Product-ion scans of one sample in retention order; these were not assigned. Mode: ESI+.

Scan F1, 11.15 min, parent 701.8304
**dominant, over 70%** 699.230; 699.478
**major, 30 to 70%** 117.095; 389.253; 431.284; 433.282; 438.287; 447.299; 460.305; 489.323; 518.347; 621.413; 665.443; 679.461; 698.973

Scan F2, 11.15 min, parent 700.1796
**dominant, over 70%** 696.715; 696.962; 697.213
**major, 30 to 70%** 402.260; 431.282; 447.293; 460.301; 467.307; 489.324; 679.466; 697.468
**minor, 10 to 30%** 117.096; 380.251; 409.273; 431.785; 433.274; 438.291; 460.806; 505.335; 518.342; 665.442; 697.155

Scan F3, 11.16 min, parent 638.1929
**dominant, over 70%** 635.422
**major, 30 to 70%** 461.295
**minor, 10 to 30%** 80.954; 90.982; 432.272; 453.300; 519.338; 635.909; 636.432

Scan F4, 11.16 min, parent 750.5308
**dominant, over 70%** 701.482
**major, 30 to 70%** 701.817; 702.153; 702.482; 731.180
**minor, 10 to 30%** 315.196; 433.283; 446.286; 467.307; 467.807; 475.308; 482.327; 563.372; 686.798; 687.134; 707.713; 707.965; 737.500; 746.849; 747.002; 747.262; 748.530

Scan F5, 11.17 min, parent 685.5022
**dominant, over 70%** 682.463
**major, 30 to 70%** 175.139; 380.247; 389.253; 409.270; 438.293; 447.294; 467.311; 496.328; 505.332; 525.350; 621.420; 679.457; 682.136; 682.199; 682.802
**minor, 10 to 30%** 117.095; 622.426; 667.447; 667.793; 681.948; 682.701

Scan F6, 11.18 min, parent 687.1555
**dominant, over 70%** 389.250; 409.270; 438.287; 447.294; 467.310; 505.335; 685.455
**major, 30 to 70%** 117.096; 313.202; 380.248; 409.769; 467.812; 496.329; 496.831; 525.352; 563.380; 621.419; 667.458; 667.785; 679.461

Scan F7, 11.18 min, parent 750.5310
**dominant, over 70%** 701.481; 701.812
**major, 30 to 70%** 679.459; 702.148; 702.485; 707.967
**minor, 10 to 30%** 351.223; 395.257; 405.247; 409.268; 438.291; 446.290; 447.287; 453.293; 475.307; 521.326; 621.409; 687.477; 731.173; 731.488; 747.261; 748.171

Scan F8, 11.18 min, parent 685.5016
**dominant, over 70%** 438.287; 447.295; 682.466
**major, 30 to 70%** 351.229; 380.247; 389.253; 409.270; 409.770; 438.789; 467.313; 496.333; 496.836; 505.337; 525.353; 525.856; 563.375; 621.421; 679.461; 681.951; 682.126; 682.697; 682.806

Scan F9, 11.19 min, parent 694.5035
**dominant, over 70%** 692.219; 692.467
**major, 30 to 70%** 402.259; 409.268; 431.279; 438.290; 460.308; 467.312; 489.321; 496.331; 691.973; 692.711; 692.963
**minor, 10 to 30%** 175.135; 351.232; 373.234; 375.236; 431.789; 433.276; 447.297; 489.826; 692.150

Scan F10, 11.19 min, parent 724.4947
**dominant, over 70%** 701.478; 701.814
**major, 30 to 70%** 702.147
**minor, 10 to 30%** 702.485
**trace, up to 10%** 132.107; 667.453; 667.797; 687.138; 701.980; 702.813; 703.149; 707.466; 707.724; 707.966; 708.224; 708.466; 720.817; 721.157; 721.482; 721.831

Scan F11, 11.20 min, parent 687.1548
**dominant, over 70%** 438.291; 685.455
**major, 30 to 70%** 117.096; 380.249; 389.252; 409.272; 447.294; 467.312; 496.335; 505.336; 525.351; 563.378; 621.421; 679.459
**minor, 10 to 30%** 554.376

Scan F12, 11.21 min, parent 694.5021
**dominant, over 70%** 692.467
**major, 30 to 70%** 402.264; 431.282; 691.967; 692.220; 692.723
**minor, 10 to 30%** 351.225; 389.251; 409.277; 433.285; 438.286; 438.800; 447.296; 460.302; 467.311; 489.320; 489.832; 491.321; 547.365; 691.722; 692.129; 692.969

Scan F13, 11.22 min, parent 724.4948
**dominant, over 70%** 701.482; 701.815
**major, 30 to 70%** 702.149; 702.485
**minor, 10 to 30%** 721.164
**trace, up to 10%** 132.107; 233.182; 685.706; 685.968; 686.806; 687.153; 701.727; 702.823; 703.160; 707.460; 707.722; 708.220; 708.477; 720.830; 721.492; 721.827; 722.462

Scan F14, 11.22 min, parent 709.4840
**dominant, over 70%** 686.805; 687.139
**major, 30 to 70%** 687.476
**minor, 10 to 30%** 687.809; 688.140; 707.470; 707.716; 707.974
**trace, up to 10%** 686.726; 687.035; 688.476; 696.459; 706.154; 706.490; 707.138; 707.820

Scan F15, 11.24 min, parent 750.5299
**dominant, over 70%** 686.807; 701.813
**major, 30 to 70%** 157.126; 380.245; 409.268; 417.266; 438.292; 446.284; 447.294; 463.292; 475.310; 475.810; 496.341; 504.824; 505.341; 679.460; 687.141; 687.468; 701.479; 702.146; 737.501; 747.024

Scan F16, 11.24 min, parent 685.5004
**dominant, over 70%** 380.251; 409.270; 438.292; 447.293; 467.312; 679.463
**major, 30 to 70%** 186.129; 313.202; 371.245; 389.252; 438.791; 467.814; 496.336; 496.836; 505.333; 525.353; 525.854; 554.371; 554.878; 563.378; 621.420; 680.463

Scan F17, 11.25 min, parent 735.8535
**dominant, over 70%** 686.808; 687.139
**major, 30 to 70%** 467.312; 511.344; 687.472; 687.806; 716.156
**minor, 10 to 30%** 99.086; 117.096; 175.137; 186.131; 215.147; 361.224; 389.253; 419.264; 438.293; 447.292; 453.300; 482.315; 709.466; 716.491; 716.827

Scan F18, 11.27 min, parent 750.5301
**dominant, over 70%** 409.271; 438.286; 504.331; 504.826; 533.348; 686.804; 687.140; 701.478; 701.807; 702.151
**major, 30 to 70%** 380.242; 405.250; 438.784; 467.811; 505.338; 525.855; 687.477; 735.496

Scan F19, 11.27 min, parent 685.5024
**dominant, over 70%** 380.247; 409.267; 438.290; 447.293; 467.310; 496.331; 679.461
**major, 30 to 70%** 117.095; 351.227; 371.245; 389.253; 438.792; 467.810; 496.832; 505.334; 525.352; 525.855; 563.379; 583.390; 621.422
**minor, 10 to 30%** 175.137; 331.214

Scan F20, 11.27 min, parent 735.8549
**dominant, over 70%** 686.801; 687.140
**major, 30 to 70%** 687.476
**minor, 10 to 30%** 117.095; 186.128; 380.248; 389.258; 419.268; 424.270; 438.289; 453.294; 453.796; 467.311; 477.304; 482.309; 482.816; 496.330; 511.333; 540.862; 687.807; 733.245; 733.497

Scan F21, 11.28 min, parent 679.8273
**dominant, over 70%** 438.292; 467.312
**major, 30 to 70%** 117.096; 380.249; 389.254; 409.267; 409.770; 447.292; 467.814; 496.331; 496.832; 505.336; 525.358; 554.374
**minor, 10 to 30%** 175.136; 233.179; 342.223; 351.230; 371.243; 438.793; 563.382; 583.394

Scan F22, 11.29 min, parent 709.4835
**dominant, over 70%** 686.806; 687.139
**major, 30 to 70%** 687.472
**minor, 10 to 30%** 687.807; 688.138; 706.149; 706.484
**trace, up to 10%** 688.470; 705.818; 706.737; 706.821; 707.143; 707.470; 707.718; 707.968

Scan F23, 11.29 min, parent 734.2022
**dominant, over 70%** 686.808; 687.140
**major, 30 to 70%** 419.262; 438.290; 540.358; 687.476
**minor, 10 to 30%** 117.096; 157.126; 380.244; 395.254; 409.271; 424.277; 447.290; 453.302; 511.336; 525.856; 621.419; 651.432; 687.818; 730.823; 731.169; 731.509

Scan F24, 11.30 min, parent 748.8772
**dominant, over 70%** 117.096; 417.267; 446.287; 686.803; 687.137; 745.167; 745.495; 745.844; 746.755
**major, 30 to 70%** 409.262; 438.294; 447.289; 460.299; 475.308; 496.330; 504.334; 505.334; 533.344; 563.379; 679.467; 701.815; 747.000

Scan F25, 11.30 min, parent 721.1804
**dominant, over 70%** 701.478; 701.814; 702.145
**major, 30 to 70%** 718.726; 718.979
**minor, 10 to 30%** 86.101; 117.097; 118.091; 132.107; 409.274; 447.290; 525.353; 685.458; 685.715; 702.484; 702.820; 702.978; 703.217; 717.497; 717.752; 718.477; 719.498

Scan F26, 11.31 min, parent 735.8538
**dominant, over 70%** 686.808; 687.139; 687.472
**major, 30 to 70%** 389.254; 409.276; 438.297; 453.299; 467.314; 482.317; 505.335; 511.339; 540.359; 733.232; 733.488
**minor, 10 to 30%** 366.236; 447.289; 489.326; 496.331; 563.379; 709.474

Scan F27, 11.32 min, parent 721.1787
**dominant, over 70%** 701.480; 701.818
**major, 30 to 70%** 132.106; 186.129; 433.276; 679.453; 702.149; 702.489; 702.974; 703.229; 717.497; 718.481; 718.730; 718.977
**minor, 10 to 30%** 86.104; 380.257; 389.254; 438.291; 496.336; 687.131; 687.475; 703.486

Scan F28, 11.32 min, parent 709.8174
**dominant, over 70%** 686.806; 687.142; 687.475
**major, 30 to 70%** 687.809; 706.484
**minor, 10 to 30%** 688.146; 706.153; 706.819; 707.720
**trace, up to 10%** 688.477; 691.969; 692.216; 696.466; 696.714; 705.811; 706.251; 707.160; 707.483; 707.977; 708.226

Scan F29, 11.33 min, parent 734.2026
**dominant, over 70%** 686.809; 687.136
**major, 30 to 70%** 389.257; 395.254; 409.270; 438.289; 447.300; 453.297; 482.316; 511.340; 525.363; 621.428; 651.434; 679.464; 687.482; 709.469; 731.489
**minor, 10 to 30%** 361.224; 419.264; 424.778; 460.809; 489.324

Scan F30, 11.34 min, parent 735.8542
**dominant, over 70%** 687.137; 687.471; 733.237
**major, 30 to 70%** 361.224; 366.236; 380.253; 395.259; 424.273; 447.294; 453.296; 467.318; 482.315; 686.812; 687.803; 709.468; 732.982; 733.490; 733.732

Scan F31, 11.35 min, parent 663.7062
**dominant, over 70%** 660.186; 661.452
**major, 30 to 70%** 525.854; 533.357; 660.439

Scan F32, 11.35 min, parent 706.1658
**dominant, over 70%** 686.806; 687.138
**major, 30 to 70%** 687.472; 703.230; 703.476
**minor, 10 to 30%** 687.813; 702.486; 702.817; 702.973; 703.724
**trace, up to 10%** 467.311; 685.709; 685.959; 686.462; 687.764; 688.145; 692.213; 692.476; 702.148; 703.142; 703.976; 704.222

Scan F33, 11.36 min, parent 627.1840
**dominant, over 70%** 624.447
**major, 30 to 70%** 624.030; 625.341; 625.444

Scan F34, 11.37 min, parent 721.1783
**dominant, over 70%** 409.273; 438.792; 447.298; 496.329; 518.347; 701.478; 701.811; 718.727; 719.229
**major, 30 to 70%** 117.094; 186.129; 233.180; 380.242; 402.259; 431.785; 433.275; 438.289; 460.299; 489.330; 621.409; 703.225; 719.479

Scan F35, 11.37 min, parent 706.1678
**dominant, over 70%** 686.802; 687.136; 687.471
**major, 30 to 70%** 703.226; 703.477; 703.725
**minor, 10 to 30%** 685.705; 687.810; 702.482; 702.974
**trace, up to 10%** 438.289; 447.302; 467.306; 496.331; 496.835; 525.356; 525.854; 583.393; 686.214; 702.829; 703.153; 703.983

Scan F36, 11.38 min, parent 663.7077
**dominant, over 70%** 226.957; 592.374
**major, 30 to 70%** 388.243; 591.401; 649.191; 661.411

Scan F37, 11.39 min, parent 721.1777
**dominant, over 70%** 373.239; 375.238; 431.278; 431.783; 438.290; 447.293; 460.298; 489.323; 679.468; 718.002
**major, 30 to 70%** 117.095; 389.254; 409.771; 433.278; 460.806; 467.309; 491.321; 547.364; 607.405; 665.438; 718.731

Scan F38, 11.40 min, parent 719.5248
**dominant, over 70%** 431.278; 467.312; 489.320; 717.500
**major, 30 to 70%** 373.243; 375.233; 380.252; 389.255; 402.261; 409.270; 433.275; 438.291; 491.321; 496.330; 505.335; 518.347; 525.349; 547.365; 716.491; 716.817; 716.985; 717.241

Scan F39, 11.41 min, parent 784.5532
**dominant, over 70%** 735.839; 736.167
**major, 30 to 70%** 409.270; 449.281; 468.799; 687.136; 706.809; 720.827; 721.164; 721.497; 735.497; 736.497; 764.847; 781.530

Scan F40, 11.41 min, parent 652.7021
**dominant, over 70%** 649.412; 650.413
**major, 30 to 70%** 133.088; 505.334; 511.339; 591.382; 649.211; 649.943

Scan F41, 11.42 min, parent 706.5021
**dominant, over 70%** 686.807; 687.478
**major, 30 to 70%** 621.420; 687.142; 702.974; 703.233; 703.477; 703.736
**minor, 10 to 30%** 175.139; 380.252; 389.255; 409.271; 438.292; 438.795; 447.298; 467.314; 496.335; 505.340; 525.354; 583.396; 679.473; 703.969

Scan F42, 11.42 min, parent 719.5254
**dominant, over 70%** 186.130; 489.326; 505.335; 518.348; 717.243; 717.491; 717.750
**major, 30 to 70%** 117.097; 344.220; 380.251; 389.255; 433.284; 438.290; 447.292; 460.304; 489.826; 491.321; 525.353; 563.382; 665.448; 679.472; 716.491

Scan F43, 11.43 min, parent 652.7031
**dominant, over 70%** 649.420; 650.414
**minor, 10 to 30%** 226.955; 649.201

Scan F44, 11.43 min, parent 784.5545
**dominant, over 70%** 720.822; 735.498; 735.838
**major, 30 to 70%** 226.958; 274.181; 342.230; 410.266; 410.765; 439.292; 453.798; 496.326; 526.351; 584.391; 613.413; 679.473; 706.133; 706.481; 706.836; 721.175; 721.492; 769.882; 781.265

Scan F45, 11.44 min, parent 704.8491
**dominant, over 70%** 703.228
**major, 30 to 70%** 117.098; 380.249; 389.256; 409.272; 438.294; 467.312; 496.333; 505.338; 525.356; 679.463; 701.479; 701.817; 702.156; 702.484; 702.979
**minor, 10 to 30%** 438.794; 447.294; 467.812; 621.421; 686.805; 687.472

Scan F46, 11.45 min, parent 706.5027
**dominant, over 70%** 409.273; 467.316; 687.143; 703.234; 703.474
**major, 30 to 70%** 371.246; 380.248; 389.259; 409.772; 438.289; 447.292; 467.815; 496.334; 496.832; 505.335; 525.354; 583.390; 621.419; 679.464; 686.806; 702.979; 703.731

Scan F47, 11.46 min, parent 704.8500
**dominant, over 70%** 438.291; 447.299; 467.315; 701.814; 702.975; 703.227
**major, 30 to 70%** 175.137; 380.251; 389.254; 409.271; 409.772; 438.787; 496.335; 496.840; 505.337; 525.353; 525.853; 563.378; 621.421; 679.463; 701.482; 702.149

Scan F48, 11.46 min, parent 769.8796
**dominant, over 70%** 720.824; 721.165; 721.497
**major, 30 to 70%** 706.145; 706.494; 721.833
**minor, 10 to 30%** 115.081; 157.108; 226.957; 467.312; 475.315; 533.346; 706.817; 707.486; 750.198; 750.873; 767.512

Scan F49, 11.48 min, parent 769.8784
**dominant, over 70%** 720.830; 721.165
**major, 30 to 70%** 706.160; 706.486; 706.821; 721.494
**minor, 10 to 30%** 409.271; 467.313; 504.325; 562.369; 678.958; 721.828; 722.161; 750.516; 766.509; 767.501

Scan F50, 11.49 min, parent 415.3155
**dominant, over 70%** 412.307; 413.306

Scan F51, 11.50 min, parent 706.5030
**dominant, over 70%** 467.310
**major, 30 to 70%** 117.095; 380.251; 389.254; 409.271; 438.288; 438.796; 447.295; 496.334; 496.836; 505.337; 525.356; 554.376; 563.377; 621.419; 679.459; 703.472

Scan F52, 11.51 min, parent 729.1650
**dominant, over 70%** 706.152; 706.486; 706.822
**major, 30 to 70%** 707.154
**minor, 10 to 30%** 707.493
**trace, up to 10%** 706.586; 706.669; 707.830; 710.975; 711.227; 711.473; 725.498; 725.843; 726.155; 727.159

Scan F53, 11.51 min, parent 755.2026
**dominant, over 70%** 706.485
**major, 30 to 70%** 706.145; 706.820; 707.151; 735.510
**minor, 10 to 30%** 99.087; 117.097; 157.127; 424.274; 438.794; 707.487; 711.229; 735.856; 736.495; 753.539

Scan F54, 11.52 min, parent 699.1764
**dominant, over 70%** 409.270; 438.289; 525.357
**major, 30 to 70%** 351.227; 380.251; 380.749; 389.254; 409.770; 447.296; 467.312; 496.333; 496.840; 505.342; 554.379; 621.425
**minor, 10 to 30%** 99.085; 117.096; 175.139; 351.731; 438.793; 467.814; 583.396

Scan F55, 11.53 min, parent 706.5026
**dominant, over 70%** 409.269; 438.291; 447.295; 467.311; 679.462
**major, 30 to 70%** 380.251; 389.252; 438.792; 496.331; 505.334; 525.354; 554.374; 563.376; 621.416; 703.228

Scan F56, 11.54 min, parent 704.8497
**dominant, over 70%** 380.250; 409.270; 438.288; 447.295; 467.313; 496.333; 525.354
**major, 30 to 70%** 351.224; 371.247; 389.254; 409.771; 438.792; 467.809; 505.336; 554.373; 554.875; 563.377; 583.398; 621.420; 679.463; 680.464; 703.224

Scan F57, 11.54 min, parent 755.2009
**dominant, over 70%** 706.155; 706.486; 706.822
**major, 30 to 70%** 707.162
**minor, 10 to 30%** 419.260; 424.277; 438.299; 447.290; 448.302; 453.287; 458.805; 460.797; 496.328; 707.492; 735.492; 735.838; 736.183; 751.507; 753.502

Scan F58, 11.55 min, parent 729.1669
**dominant, over 70%** 706.150; 706.487; 706.821
**major, 30 to 70%** 707.158
**minor, 10 to 30%** 707.489
**trace, up to 10%** 707.823; 710.966; 711.469; 725.504; 725.838; 726.161; 726.484

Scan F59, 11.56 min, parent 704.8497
**dominant, over 70%** 409.270; 438.290; 447.295; 467.315
**major, 30 to 70%** 117.096; 313.203; 351.230; 380.249; 380.749; 389.253; 409.773; 438.794; 467.811; 496.335; 496.837; 505.335; 525.353; 554.376; 563.377; 621.422; 679.461; 703.224

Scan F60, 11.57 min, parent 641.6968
**dominant, over 70%** 641.429; 641.682; 641.931
**major, 30 to 70%** 642.183
**trace, up to 10%** 640.422; 641.578; 641.789; 641.846

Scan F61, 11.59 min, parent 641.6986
**dominant, over 70%** 226.953; 639.395; 639.448

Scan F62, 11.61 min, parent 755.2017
**dominant, over 70%** 706.150; 706.483
**major, 30 to 70%** 395.257; 453.291; 467.314; 482.316; 482.819; 511.331; 540.863; 706.824; 707.152
**minor, 10 to 30%** 157.126; 366.233; 366.741; 380.245; 389.253; 424.285; 505.331; 569.879; 753.509

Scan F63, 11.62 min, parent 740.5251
**dominant, over 70%** 720.820; 721.161
**major, 30 to 70%** 380.257; 721.494; 736.995; 737.516; 738.494
**minor, 10 to 30%** 117.095; 186.125; 409.277; 467.305; 496.335; 518.348; 525.355; 554.373; 665.451; 700.225; 722.240; 736.741; 738.873

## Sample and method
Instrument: impact
Run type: pooled QC
Method: LC-MS C18 positive ESI, maXis Impact
Tags: Chagas, fecal, Trypanosoma cruzi
